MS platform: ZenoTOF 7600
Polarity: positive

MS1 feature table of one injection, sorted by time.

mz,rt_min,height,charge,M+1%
942.999,5.10,3.4e2,-,-
994.528,5.10,7.5e2,-,-
1077.638,5.10,2.2e2,-,-
1667.974,5.10,2.2e2,-,-
684.843,5.10,1.7e2,-,-
838.000,5.10,5.2e2,-,-
685.344,5.10,4.7e2,-,-
837.942,5.10,3.8e2,-,-
932.996,5.10,3.2e2,-,-
1863.735,5.10,1.7e2,-,-
1370.628,5.10,5.9e2,-,-
1159.375,5.10,4.1e2,-,-
794.371,5.10,4.0e2,-,-
812.151,5.10,2.7e2,-,-
887.174,5.10,2.6e2,-,-
932.495,5.11,6.6e2,-,-
794.158,5.11,6.2e2,-,-
1065.921,5.11,5.1e2,-,-
1523.998,5.11,1.7e2,-,-
746.297,5.11,8.2e2,-,-
864.370,5.11,2.0e2,-,-
812.652,5.11,1.9e2,-,-
505.096,5.11,1.8e2,-,-
1506.889,5.11,5.4e2,-,-
582.035,5.11,1.8e2,-,-
794.001,5.12,6.1e2,-,-
887.353,5.12,5.5e2,-,-
942.935,5.12,5.1e2,-,-
812.402,5.12,1.9e2,-,-
746.447,5.12,5.1e2,-,-
785.367,5.12,4.1e2,-,-
1065.993,5.12,4.8e2,-,-
837.944,5.12,4.3e2,-,-
1065.134,5.12,3.7e2,1,46
1668.303,5.12,1.7e2,-,-
1065.633,5.13,9.0e2,-,-
829.442,5.13,3.0e2,-,-
1256.914,5.13,2.9e2,-,-
828.831,5.13,2.6e2,-,-
1147.920,5.13,7.7e2,-,-
